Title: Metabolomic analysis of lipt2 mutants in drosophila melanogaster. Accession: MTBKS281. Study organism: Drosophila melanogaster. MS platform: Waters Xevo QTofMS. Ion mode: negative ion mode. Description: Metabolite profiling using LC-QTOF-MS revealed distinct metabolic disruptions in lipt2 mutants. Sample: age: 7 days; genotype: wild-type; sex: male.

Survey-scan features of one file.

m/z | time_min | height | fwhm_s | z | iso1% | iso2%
155.869 | 14.86 | 1.2e1 | 23 | - | - | -
94.928 | 14.87 | 1.0e1 | 6 | - | - | -
108.904 | 14.87 | 8.1e0 | 6 | - | - | -
688.485 | 14.87 | 6.1e0 | 4 | - | - | -
305.188 | 14.88 | 3.2e1 | 3 | - | - | -
92.929 | 14.88 | 1.7e1 | 6 | - | - | -
153.866 | 14.88 | 1.4e1 | 8 | - | - | -
115.007 | 14.88 | 8.1e0 | 10 | - | - | -
359.190 | 14.90 | 1.3e1 | 5 | - | - | -
342.234 | 14.93 | 2.8e1 | 5 | - | - | -
459.339 | 14.93 | 1.9e1 | 6 | - | - | -
197.813 | 14.93 | 1.2e1 | 8 | - | - | -
132.869 | 14.94 | 2.0e1 | 6 | - | - | -
759.501 | 14.94 | 1.4e1 | 6 | - | - | -
164.022 | 14.95 | 1.1e1 | 5 | - | - | -
155.067 | 14.95 | 7.1e0 | 8 | - | - | -
234.004 | 14.95 | 5.1e0 | 6 | - | - | -
438.103 | 14.98 | 2.0e1 | 8 | - | - | -
156.991 | 14.98 | 1.8e1 | 5 | - | - | -
742.538 | 14.98 | 1.5e1 | 6 | - | - | -
745.472 | 14.98 | 1.4e1 | 4 | - | - | -
74.938 | 14.98 | 1.3e1 | 10 | - | - | -
559.302 | 14.98 | 9.4e0 | 8 | - | - | -
90.030 | 14.99 | 7.1e0 | 8 | - | - | -
399.951 | 15.00 | 6.1e0 | 5 | - | - | -
307.224 | 15.01 | 3.1e1 | 11 | - | - | -
367.355 | 15.01 | 1.7e1 | 11 | - | - | -
765.504 | 15.01 | 8.8e0 | 7 | - | - | -
119.032 | 15.04 | 2.1e1 | 7 | - | - | -
900.574 | 15.04 | 1.2e1 | 8 | - | - | -
378.277 | 15.05 | 1.9e1 | 8 | - | - | -
435.194 | 15.05 | 1.4e1 | 3 | - | - | -
392.289 | 15.06 | 3.1e1 | 5 | - | - | -
711.555 | 15.06 | 1.1e1 | 6 | - | - | -
157.119 | 15.06 | 9.8e0 | 14 | - | - | -
657.491 | 15.06 | 9.7e0 | 5 | - | - | -
309.183 | 15.07 | 2.7e1 | 4 | - | - | -
156.102 | 15.07 | 1.7e1 | 3 | - | - | -
459.322 | 15.07 | 1.5e1 | 5 | - | - | -
530.442 | 15.07 | 1.0e1 | 4 | - | - | -
92.928 | 15.07 | 9.5e0 | 4 | - | - | -
353.191 | 15.07 | 9.1e0 | 6 | - | - | -
61.992 | 15.08 | 1.1e1 | 8 | - | - | -
97.967 | 15.08 | 5.1e0 | 7 | - | - | -
764.504 | 15.09 | 2.6e1 | 6 | - | - | -
406.316 | 15.09 | 1.6e1 | 8 | - | - | -
284.264 | 15.12 | 3.2e1 | 6 | - | - | -
491.362 | 15.12 | 1.2e1 | 5 | - | - | -
460.328 | 15.13 | 8.6e0 | 4 | - | - | -
411.323 | 15.15 | 2.7e1 | 6 | - | - | -
161.912 | 15.15 | 1.6e1 | 9 | - | - | -
753.550 | 15.16 | 2.1e1 | 4 | - | - | -
367.359 | 15.16 | 1.5e1 | 8 | - | - | -
405.305 | 15.19 | 2.6e1 | 4 | - | - | -
377.077 | 15.20 | 1.3e1 | 11 | - | - | -
551.361 | 15.20 | 1.2e1 | 5 | - | - | -
892.583 | 15.20 | 1.0e1 | 5 | - | - | -
459.333 | 15.21 | 2.3e1 | 12 | - | - | -
161.915 | 15.21 | 2.0e1 | 11 | - | - | -
264.169 | 15.21 | 1.6e1 | 5 | - | - | -
393.283 | 15.21 | 1.2e1 | 6 | - | - | -
679.390 | 15.22 | 1.3e1 | 4 | - | - | -
87.011 | 15.22 | 8.1e0 | 4 | - | - | -
105.021 | 15.22 | 7.7e0 | 3 | - | - | -
543.387 | 15.23 | 1.9e1 | 4 | - | - | -
157.085 | 15.23 | 8.1e0 | 7 | - | - | -
339.213 | 15.25 | 2.3e1 | 4 | - | - | -
126.998 | 15.25 | 1.6e1 | 10 | - | - | -
372.118 | 15.25 | 1.4e1 | 4 | - | - | -
215.030 | 15.25 | 1.2e1 | 7 | - | - | -
157.126 | 15.25 | 9.0e0 | 9 | - | - | -
841.391 | 15.25 | 4.8e0 | 6 | - | - | -
321.206 | 15.26 | 3.0e1 | 3 | - | - | -
137.894 | 15.26 | 2.9e1 | 4 | - | - | -
328.214 | 15.26 | 2.3e1 | 7 | - | - | -
496.307 | 15.26 | 2.2e1 | 10 | - | - | -
756.548 | 15.26 | 1.7e1 | 6 | - | - | -
561.308 | 15.26 | 1.7e1 | 5 | - | - | -
61.990 | 15.26 | 1.6e1 | 8 | - | - | -
115.920 | 15.26 | 1.4e1 | 8 | - | - | -
157.866 | 15.26 | 7.1e0 | 8 | - | - | -
452.275 | 15.27 | 2.1e1 | 7 | - | - | -
553.366 | 15.27 | 1.4e1 | 8 | - | - | -
112.041 | 15.27 | 1.4e1 | 11 | - | - | -
849.524 | 15.27 | 1.4e1 | 8 | - | - | -
116.926 | 15.27 | 1.2e1 | 11 | - | - | -
909.690 | 15.27 | 1.2e1 | 7 | - | - | -
946.623 | 15.27 | 9.5e0 | 5 | - | - | -
91.003 | 15.28 | 1.6e1 | 15 | - | - | -
987.663 | 15.28 | 1.3e1 | 6 | - | - | -
191.022 | 15.28 | 9.5e0 | 6 | - | - | -
738.469 | 15.28 | 9.0e0 | 6 | - | - | -
798.594 | 15.30 | 2.3e1 | 5 | - | - | -
154.872 | 15.33 | 1.4e1 | 5 | - | - | -
311.302 | 15.33 | 6.1e0 | 4 | - | - | -
459.322 | 15.36 | 2.7e1 | 8 | - | - | -
119.033 | 15.36 | 2.6e1 | 14 | - | - | -
787.461 | 15.36 | 1.5e1 | 13 | - | - | -
595.418 | 15.36 | 1.4e1 | 10 | - | - | -
703.369 | 15.36 | 1.1e1 | 8 | - | - | -
569.454 | 15.36 | 1.1e1 | 5 | - | - | -
182.991 | 15.36 | 9.7e0 | 6 | - | - | -
374.133 | 15.37 | 3.2e1 | 4 | - | - | -
535.476 | 15.37 | 2.1e1 | 8 | - | - | -
945.604 | 15.37 | 1.5e1 | 14 | - | - | -
596.417 | 15.37 | 1.4e1 | 8 | - | - | -
869.650 | 15.37 | 1.4e1 | 6 | - | - | -
505.343 | 15.37 | 1.3e1 | 5 | - | - | -
600.514 | 15.37 | 1.2e1 | 6 | - | - | -
681.510 | 15.39 | 2.6e1 | 9 | 1 | 48 | -
747.447 | 15.39 | 1.9e1 | 8 | - | - | -
115.923 | 15.39 | 1.8e1 | 18 | - | - | -
190.022 | 15.39 | 1.4e1 | 13 | - | - | -
814.525 | 15.39 | 1.4e1 | 6 | - | - | -
137.035 | 15.40 | 2.8e1 | 27 | - | - | -
483.326 | 15.40 | 2.4e1 | 8 | - | - | -
161.913 | 15.40 | 2.2e1 | 7 | - | - | -
748.426 | 15.40 | 1.4e1 | 7 | - | - | -
559.323 | 15.40 | 1.2e1 | 10 | - | - | -
737.468 | 15.40 | 1.1e1 | 7 | - | - | -
218.047 | 15.40 | 1.1e1 | 6 | - | - | -
597.407 | 15.40 | 1.0e1 | 6 | - | - | -
726.544 | 15.41 | 3.1e1 | 6 | - | - | -
673.403 | 15.41 | 2.1e1 | 9 | - | - | -
285.263 | 15.41 | 1.9e1 | 6 | - | - | -
790.503 | 15.41 | 1.5e1 | 10 | - | - | -
893.585 | 15.41 | 1.5e1 | 8 | - | - | -
74.941 | 15.41 | 1.1e1 | 12 | - | - | -
137.891 | 15.43 | 2.8e1 | 9 | - | - | -
229.019 | 15.43 | 1.7e1 | 5 | - | - | -
112.041 | 15.43 | 1.5e1 | 7 | - | - | -
628.532 | 15.43 | 1.3e1 | 4 | - | - | -
228.878 | 15.43 | 1.1e1 | 6 | - | - | -
800.546 | 15.44 | 2.6e1 | 7 | - | - | -
383.271 | 15.44 | 1.8e1 | 7 | - | - | -
90.029 | 15.46 | 1.1e1 | 13 | - | - | -
987.658 | 15.46 | 1.0e1 | 5 | - | - | -
97.966 | 15.46 | 6.7e0 | 17 | - | - | -
925.450 | 15.47 | 7.1e0 | 4 | - | - | -
431.331 | 15.48 | 2.0e1 | 5 | - | - | -
606.430 | 15.48 | 8.0e0 | 8 | - | - | -
735.447 | 15.49 | 2.6e1 | 6 | - | - | -
745.458 | 15.49 | 2.5e1 | 6 | - | - | -
892.591 | 15.49 | 2.5e1 | 10 | - | - | -
393.285 | 15.49 | 1.9e1 | 9 | - | - | -
902.587 | 15.49 | 1.6e1 | 12 | - | - | -
345.279 | 15.49 | 1.3e1 | 6 | - | - | -
759.484 | 15.49 | 7.5e0 | 7 | - | - | -
311.295 | 15.50 | 8.0e0 | 6 | - | - | -
900.577 | 15.51 | 1.4e1 | 12 | - | - | -
712.513 | 15.51 | 1.3e1 | 4 | - | - | -
296.073 | 15.51 | 1.2e1 | 3 | - | - | -
726.543 | 15.53 | 1.2e1 | 6 | - | - | -
450.271 | 15.53 | 8.1e0 | 6 | - | - | -
161.912 | 15.54 | 2.5e1 | 24 | - | - | -
181.072 | 15.54 | 1.9e1 | 7 | - | - | -
904.584 | 15.54 | 7.9e0 | 6 | - | - | -
791.505 | 15.54 | 6.4e0 | 6 | - | - | -
737.462 | 15.55 | 1.1e1 | 6 | - | - | -
551.195 | 15.55 | 7.1e0 | 4 | - | - | -
133.012 | 15.56 | 1.7e1 | 7 | - | - | -
137.892 | 15.57 | 2.5e1 | 9 | - | - | -
154.871 | 15.57 | 2.3e1 | 7 | - | - | -
333.280 | 15.57 | 2.2e1 | 5 | - | - | -
152.875 | 15.57 | 1.8e1 | 5 | - | - | -
849.519 | 15.57 | 1.5e1 | 5 | - | - | -
202.861 | 15.57 | 1.4e1 | 8 | - | - | -
674.410 | 15.57 | 1.1e1 | 13 | - | - | -
182.988 | 15.57 | 8.3e0 | 18 | - | - | -
891.582 | 15.58 | 3.0e1 | 8 | - | - | -
202.095 | 15.58 | 2.4e1 | 17 | - | - | -
378.271 | 15.58 | 1.5e1 | 4 | - | - | -
983.729 | 15.58 | 1.5e1 | 4 | - | - | -
869.626 | 15.58 | 1.4e1 | 8 | - | - | -
496.309 | 15.58 | 1.4e1 | 11 | - | - | -
115.005 | 15.58 | 1.1e1 | 4 | - | - | -
988.663 | 15.58 | 9.9e0 | 6 | - | - | -
383.264 | 15.60 | 2.8e1 | 4 | - | - | -
201.860 | 15.60 | 2.6e1 | 19 | - | - | -
629.544 | 15.60 | 2.4e1 | 5 | - | - | -
589.519 | 15.60 | 2.4e1 | 6 | - | - | -
755.561 | 15.60 | 2.0e1 | 8 | - | - | -
119.037 | 15.60 | 1.9e1 | 12 | - | - | -
181.068 | 15.60 | 1.7e1 | 8 | - | - | -
754.551 | 15.60 | 1.5e1 | 8 | - | - | -
138.887 | 15.60 | 1.1e1 | 8 | - | - | -
551.354 | 15.60 | 7.6e0 | 5 | - | - | -
826.559 | 15.61 | 2.7e1 | 8 | - | - | -
201.856 | 15.61 | 2.5e1 | 5 | - | - | -
559.307 | 15.61 | 1.8e1 | 6 | - | - | -
865.470 | 15.61 | 1.6e1 | 4 | - | - | -
219.046 | 15.62 | 2.4e1 | 8 | - | - | -
816.526 | 15.62 | 2.4e1 | 8 | - | - | -
115.922 | 15.62 | 1.5e1 | 5 | - | - | -
946.627 | 15.62 | 1.3e1 | 11 | - | - | -
867.468 | 15.62 | 1.3e1 | 12 | - | - | -
868.445 | 15.62 | 7.9e0 | 7 | - | - | -
161.916 | 15.63 | 3.0e1 | 20 | - | - | -
61.989 | 15.63 | 1.5e1 | 17 | - | - | -
798.611 | 15.63 | 1.2e1 | 9 | - | - | -
115.003 | 15.63 | 1.0e1 | 7 | - | - | -
748.422 | 15.63 | 9.7e0 | 6 | - | - | -
92.931 | 15.64 | 1.1e1 | 6 | - | - | -
401.943 | 15.64 | 1.1e1 | 4 | - | - | -
74.939 | 15.64 | 9.1e0 | 4 | - | - | -
97.964 | 15.64 | 6.3e0 | 6 | - | - | -
220.085 | 15.65 | 2.0e1 | 6 | - | - | -
378.282 | 15.65 | 1.9e1 | 5 | - | - | -
94.924 | 15.65 | 6.4e0 | 7 | - | - | -
164.027 | 15.67 | 1.0e1 | 9 | - | - | -
201.104 | 15.67 | 8.4e0 | 6 | - | - | -
150.892 | 15.67 | 6.1e0 | 6 | - | - | -
892.558 | 15.68 | 2.1e1 | 6 | - | - | -
227.206 | 15.69 | 1.7e1 | 9 | - | - | -
748.446 | 15.69 | 1.6e1 | 8 | - | - | -
282.257 | 15.69 | 1.2e1 | 9 | - | - | -
559.292 | 15.69 | 1.0e1 | 11 | - | - | -
827.562 | 15.70 | 1.7e1 | 8 | - | - | -
119.036 | 15.71 | 1.5e1 | 17 | - | - | -
212.977 | 15.71 | 5.4e0 | 4 | - | - | -
154.873 | 15.72 | 9.1e0 | 11 | - | - | -
202.858 | 15.72 | 8.1e0 | 6 | - | - | -
466.326 | 15.74 | 1.0e1 | 6 | - | - | -
787.471 | 15.74 | 7.1e0 | 4 | - | - | -
181.069 | 15.75 | 2.0e1 | 11 | - | - | -
127.002 | 15.76 | 2.3e1 | 39 | - | - | -
591.290 | 15.76 | 1.5e1 | 3 | - | - | -
699.484 | 15.76 | 9.7e0 | 4 | - | - | -
519.355 | 15.77 | 1.9e1 | 3 | - | - | -
595.431 | 15.77 | 1.5e1 | 3 | - | - | -
660.419 | 15.77 | 1.0e1 | 4 | - | - | -
182.991 | 15.77 | 9.1e0 | 12 | - | - | -
607.452 | 15.77 | 6.1e0 | 6 | - | - | -
747.438 | 15.78 | 2.1e1 | 18 | - | - | -
856.579 | 15.78 | 6.3e0 | 6 | - | - | -
117.020 | 15.78 | 5.1e0 | 4 | - | - | -
766.538 | 15.79 | 1.7e1 | 10 | - | - | -
767.517 | 15.79 | 1.4e1 | 3 | - | - | -
805.627 | 15.79 | 1.1e1 | 8 | - | - | -
128.038 | 15.79 | 7.4e0 | 9 | - | - | -
116.932 | 15.79 | 6.9e0 | 4 | - | - | -
200.164 | 15.79 | 6.1e0 | 7 | - | - | -
219.046 | 15.81 | 1.4e1 | 6 | - | - | -
491.359 | 15.81 | 1.2e1 | 8 | - | - | -
559.456 | 15.81 | 3.3e0 | 8 | - | - | -
75.010 | 15.81 | 3.0e0 | 4 | - | - | -
137.893 | 15.82 | 1.7e1 | 21 | - | - | -
611.500 | 15.82 | 7.5e0 | 6 | - | - | -
826.569 | 15.83 | 1.3e1 | 6 | - | - | -
132.901 | 15.84 | 1.4e1 | 6 | - | - | -
182.986 | 15.84 | 1.0e1 | 10 | - | - | -
87.008 | 15.84 | 1.0e1 | 5 | - | - | -
945.630 | 15.84 | 1.0e1 | 6 | - | - | -
736.450 | 15.84 | 8.0e0 | 8 | - | - | -
269.250 | 15.84 | 7.1e0 | 7 | - | - | -
865.445 | 15.85 | 1.9e1 | 6 | - | - | -
757.588 | 15.85 | 4.5e0 | 4 | - | - | -
754.552 | 15.86 | 2.3e1 | 10 | - | - | -
607.443 | 15.86 | 8.1e0 | 8 | - | - | -
202.864 | 15.86 | 6.1e0 | 6 | - | - | -
168.997 | 15.86 | 5.1e0 | 6 | - | - | -
808.494 | 15.88 | 2.3e1 | 5 | - | - | -
481.328 | 15.88 | 1.2e1 | 9 | - | - | -
171.944 | 15.88 | 9.0e0 | 5 | - | - | -
909.678 | 15.88 | 8.6e0 | 11 | - | - | -
145.059 | 15.88 | 6.1e0 | 5 | - | - | -
797.582 | 15.89 | 2.6e1 | 8 | - | - | -
797.602 | 15.90 | 2.5e1 | 6 | - | - | -
805.635 | 15.90 | 2.1e1 | 5 | - | - | -
669.447 | 15.90 | 2.0e1 | 4 | - | - | -
884.414 | 15.90 | 1.4e1 | 6 | - | - | -
789.466 | 15.90 | 9.5e0 | 6 | - | - | -
606.454 | 15.90 | 9.1e0 | 8 | - | - | -
519.360 | 15.91 | 3.0e1 | 6 | - | - | -
256.238 | 15.91 | 2.7e1 | 11 | - | - | -
755.549 | 15.91 | 1.8e1 | 7 | - | - | -
716.519 | 15.91 | 1.8e1 | 4 | - | - | -
591.289 | 15.91 | 1.7e1 | 6 | - | - | -
699.484 | 15.91 | 1.3e1 | 8 | - | - | -
596.411 | 15.91 | 9.1e0 | 3 | - | - | -
220.086 | 15.92 | 2.4e1 | 17 | - | - | -
392.288 | 15.92 | 1.9e1 | 6 | - | - | -
119.033 | 15.92 | 1.8e1 | 27 | - | - | -
102.940 | 15.95 | 2.1e1 | 6 | - | - | -
133.013 | 15.95 | 1.2e1 | 7 | - | - | -
222.082 | 15.95 | 3.0e0 | 9 | - | - | -
155.870 | 15.96 | 2.3e1 | 4 | - | - | -
816.568 | 15.96 | 2.3e1 | 3 | 1 | 52 | -
164.018 | 15.96 | 1.6e1 | 9 | - | - | -
228.204 | 15.96 | 4.1e0 | 7 | - | - | -
201.863 | 15.97 | 2.1e1 | 11 | - | - | -
798.598 | 15.97 | 1.1e1 | 10 | - | - | -
803.580 | 15.99 | 2.2e1 | 7 | - | - | -
91.007 | 15.99 | 1.7e1 | 19 | - | - | -
115.004 | 15.99 | 1.5e1 | 8 | - | - | -
595.429 | 15.99 | 6.1e0 | 5 | - | - | -
190.018 | 15.99 | 4.1e0 | 6 | - | - | -
181.073 | 16.00 | 1.5e1 | 15 | - | - | -
491.353 | 16.00 | 9.1e0 | 8 | - | - | -
121.031 | 16.00 | 6.1e0 | 4 | - | - | -
128.037 | 16.02 | 1.1e1 | 10 | - | - | -
198.861 | 16.02 | 1.0e1 | 11 | - | - | -
792.528 | 16.03 | 2.3e1 | 10 | - | - | -
987.645 | 16.03 | 7.1e0 | 4 | - | - | -
87.005 | 16.03 | 5.1e0 | 10 | - | - | -
401.943 | 16.03 | 4.1e0 | 5 | - | - | -
595.417 | 16.04 | 8.3e0 | 12 | - | - | -
737.466 | 16.04 | 8.1e0 | 12 | - | - | -
988.662 | 16.04 | 5.1e0 | 4 | - | - | -
945.615 | 16.05 | 1.3e1 | 8 | - | - | -
200.096 | 16.06 | 2.9e1 | 6 | - | - | -
660.427 | 16.06 | 2.5e1 | 6 | - | - | -
662.427 | 16.06 | 1.8e1 | 5 | - | - | -
282.250 | 16.06 | 1.3e1 | 6 | - | - | -
227.203 | 16.07 | 2.2e1 | 13 | - | - | -
891.588 | 16.07 | 2.2e1 | 8 | - | - | -
746.445 | 16.07 | 1.7e1 | 4 | - | - | -
905.578 | 16.07 | 6.9e0 | 5 | - | - | -
87.044 | 16.07 | 5.0e0 | 9 | - | - | -
280.239 | 16.10 | 1.4e1 | 5 | - | - | -
673.410 | 16.10 | 7.6e0 | 5 | - | - | -
492.357 | 16.10 | 6.1e0 | 3 | - | - | -
117.019 | 16.10 | 4.1e0 | 5 | - | - | -
754.552 | 16.11 | 2.2e1 | 4 | - | - | -
572.458 | 16.11 | 1.8e1 | 6 | - | - | -
867.644 | 16.11 | 1.6e1 | 6 | - | - | -
866.451 | 16.11 | 1.3e1 | 6 | - | - | -
909.687 | 16.11 | 1.3e1 | 4 | 1 | 63 | -
128.034 | 16.11 | 9.1e0 | 12 | - | - | -
947.630 | 16.11 | 8.0e0 | 6 | - | - | -
201.098 | 16.11 | 6.1e0 | 6 | - | - | -
806.646 | 16.11 | 5.7e0 | 7 | - | - | -
577.419 | 16.11 | 4.1e0 | 4 | - | - | -
753.556 | 16.12 | 2.3e1 | 22 | - | - | -
745.421 | 16.12 | 2.0e1 | 4 | - | - | -
199.173 | 16.13 | 3.2e1 | 4 | - | - | -
892.591 | 16.13 | 2.5e1 | 6 | - | - | -
161.912 | 16.13 | 2.4e1 | 3 | - | - | -
605.459 | 16.13 | 1.5e1 | 6 | - | - | -
71.015 | 16.13 | 4.1e0 | 9 | - | - | -
735.456 | 16.14 | 2.1e1 | 11 | - | - | -
155.870 | 16.14 | 1.5e1 | 6 | - | - | -
197.005 | 16.14 | 1.2e1 | 10 | - | - | -
868.655 | 16.14 | 6.5e0 | 6 | - | - | -
150.888 | 16.14 | 5.4e0 | 7 | - | - | -
792.531 | 16.16 | 2.1e1 | 6 | - | - | -
663.424 | 16.16 | 1.7e1 | 6 | - | - | -
202.102 | 16.17 | 2.8e1 | 8 | - | - | -
841.395 | 16.17 | 9.0e0 | 5 | - | - | -
87.009 | 16.17 | 7.4e0 | 13 | - | - | -
823.635 | 16.17 | 6.1e0 | 8 | - | - | -
137.034 | 16.18 | 2.4e1 | 31 | - | - | -
835.537 | 16.18 | 2.2e1 | 3 | 1 | 58 | -
121.032 | 16.18 | 7.1e0 | 7 | - | - | -
143.109 | 16.18 | 7.1e0 | 5 | - | - | -
553.385 | 16.18 | 7.1e0 | 8 | - | - | -
200.100 | 16.19 | 3.1e1 | 9 | - | - | -
391.294 | 16.19 | 1.4e1 | 6 | - | - | -
988.661 | 16.19 | 8.1e0 | 3 | - | - | -
561.315 | 16.19 | 7.9e0 | 4 | - | - | -
592.287 | 16.19 | 7.9e0 | 11 | - | - | -
662.430 | 16.20 | 2.9e1 | 3 | - | - | -
91.004 | 16.20 | 1.6e1 | 10 | - | - | -
787.477 | 16.20 | 1.5e1 | 6 | - | - | -
359.199 | 16.20 | 6.8e0 | 8 | - | - | -
153.869 | 16.21 | 2.0e1 | 20 | - | - | -
202.095 | 16.21 | 2.0e1 | 6 | - | - | -
128.038 | 16.21 | 1.1e1 | 8 | - | - | -
868.444 | 16.21 | 1.1e1 | 6 | - | - | -
152.876 | 16.21 | 8.1e0 | 14 | - | - | -
381.256 | 16.21 | 7.4e0 | 8 | - | - | -
506.340 | 16.21 | 7.1e0 | 6 | - | - | -
714.518 | 16.21 | 7.1e0 | 11 | - | - | -
673.379 | 16.21 | 7.1e0 | 6 | - | - | -
267.236 | 16.21 | 5.1e0 | 6 | - | - | -
563.398 | 16.23 | 1.1e1 | 8 | - | - | -
115.007 | 16.23 | 1.1e1 | 13 | - | - | -
75.012 | 16.23 | 5.1e0 | 5 | - | - | -
137.894 | 16.24 | 1.7e1 | 7 | - | - | -
481.324 | 16.24 | 1.6e1 | 10 | - | - | -
285.267 | 16.24 | 8.1e0 | 7 | - | - | -
702.510 | 16.25 | 6.5e0 | 4 | - | - | -
674.409 | 16.25 | 6.1e0 | 22 | - | - | -
253.221 | 16.26 | 3.1e1 | 7 | - | - | -
861.543 | 16.26 | 2.1e1 | 6 | 1 | 65 | -
605.453 | 16.26 | 2.0e1 | 11 | - | - | -
496.310 | 16.26 | 1.4e1 | 3 | - | - | -
232.868 | 16.26 | 9.1e0 | 6 | - | - | -
439.115 | 16.26 | 3.0e0 | 5 | - | - | -
606.442 | 16.27 | 1.5e1 | 13 | - | - | -
866.450 | 16.27 | 1.3e1 | 7 | - | - | -
90.028 | 16.27 | 1.2e1 | 10 | - | - | -
869.629 | 16.27 | 1.0e1 | 15 | - | - | -
231.868 | 16.28 | 2.4e1 | 16 | - | - | -
198.866 | 16.28 | 1.5e1 | 7 | - | - | -
883.411 | 16.28 | 1.0e1 | 9 | - | - | -
829.562 | 16.30 | 1.3e1 | 7 | - | - | -
219.044 | 16.30 | 1.3e1 | 4 | - | - | -
339.328 | 16.31 | 2.6e1 | 9 | - | - | -
164.021 | 16.32 | 1.3e1 | 10 | - | - | -
